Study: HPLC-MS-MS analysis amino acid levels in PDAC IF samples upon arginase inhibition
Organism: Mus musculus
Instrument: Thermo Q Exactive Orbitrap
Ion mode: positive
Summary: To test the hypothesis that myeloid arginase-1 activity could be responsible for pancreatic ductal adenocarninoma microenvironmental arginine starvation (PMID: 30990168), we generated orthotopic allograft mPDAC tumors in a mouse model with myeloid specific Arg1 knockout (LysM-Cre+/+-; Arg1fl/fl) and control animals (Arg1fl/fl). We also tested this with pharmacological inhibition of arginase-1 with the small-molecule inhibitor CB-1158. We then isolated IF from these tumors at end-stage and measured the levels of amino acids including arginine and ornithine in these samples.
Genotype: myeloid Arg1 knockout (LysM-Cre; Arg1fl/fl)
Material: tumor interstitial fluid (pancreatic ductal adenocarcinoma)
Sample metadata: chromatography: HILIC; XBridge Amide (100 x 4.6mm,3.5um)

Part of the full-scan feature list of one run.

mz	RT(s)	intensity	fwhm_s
439.3387	222	2.0e5	11
105.0696	222	1.8e5	13
80.9478	222	1.8e5	7
320.0655	222	1.4e5	11
485.1930	222	1.1e5	13
473.2923	222	1.0e5	13
149.0961	222	1.0e5	15
453.2964	222	8.5e4	13
250.9176	222	7.9e4	7
357.3552	222	7.8e4	21
101.0504	222	6.6e4	7
413.3231	224	7.7e5	10
315.1102	224	6.5e5	13
469.1616	224	5.8e5	14
225.1960	224	4.9e5	13
391.3410	224	3.8e5	10
240.1957	224	2.6e5	11
96.9218	224	2.4e5	13
457.3272	224	2.2e5	14
371.2790	224	2.1e5	18
438.2975	224	2.1e5	7
380.3367	224	1.9e5	22
343.1876	224	1.9e5	11
254.2114	224	1.5e5	14
298.0835	224	1.5e5	11
114.8927	224	1.2e5	11
242.2114	224	1.2e5	14
268.2271	224	1.1e5	13
436.2809	224	9.7e4	5
442.3340	224	8.7e4	14
406.3519	224	8.6e4	10
477.3578	224	8.1e4	11
369.2632	224	7.9e4	14
414.2838	224	7.5e4	20
228.2321	224	6.8e4	11
484.3834	224	6.3e4	10
297.1330	225	7.7e5	13
112.8956	225	3.2e5	15
376.1753	225	1.4e5	8
441.3294	225	1.3e5	11
239.1276	225	1.1e5	14
99.0552	225	8.6e4	29
411.2865	225	8.1e4	10
192.1382	225	7.8e4	11
401.2665	225	7.0e4	19
175.1481	225	6.9e4	10
363.3098	225	5.3e4	6
372.2929	227	7.3e5	8
418.1856	227	4.3e5	8
286.2487	227	2.9e5	10
422.3012	227	2.3e5	6
463.3421	227	2.1e5	10
370.2770	227	2.0e5	10
439.1146	227	1.9e5	8
211.1691	227	1.9e5	8
401.1587	227	1.5e5	11
288.2532	227	1.5e5	11
424.3184	227	1.4e5	7
410.2668	227	1.3e5	8
140.0219	227	1.2e5	10
269.1285	227	1.2e5	11
316.2843	227	1.1e5	13
449.3264	227	1.0e5	10
485.8558	227	1.0e5	8
397.1042	227	8.6e4	7
229.1797	227	8.1e4	10
366.2625	227	7.4e4	7
447.2003	227	6.9e4	9
385.2924	227	6.7e4	10
257.2304	227	6.5e4	11
197.1536	227	5.0e4	9
344.2614	228	5.1e5	7
266.1516	228	4.0e5	11
250.1777	228	3.7e5	10
289.9284	228	1.1e5	6
193.1586	228	9.7e4	11
374.3628	228	4.0e4	12
316.3207	229	7.1e5	8
420.2014	229	6.9e5	7
316.2114	229	2.9e5	9
441.1304	229	2.6e5	8
403.1747	229	2.4e5	8
283.1173	229	1.5e5	9
252.1363	229	1.1e5	9
319.2260	229	1.0e5	11
420.2869	229	8.9e4	6
456.3166	229	8.4e4	17
461.2270	229	8.3e4	7
236.1619	229	8.2e4	7
365.1849	229	8.2e4	8
493.3510	229	7.6e4	4
429.3167	229	7.4e4	25
151.0865	229	7.3e4	9
381.1587	229	6.8e4	8
146.1650	229	6.6e4	8
279.2318	229	6.0e4	22
190.1259	229	5.9e4	7
247.1441	229	5.5e4	7
427.3275	229	5.1e4	6
346.1661	229	5.1e4	7
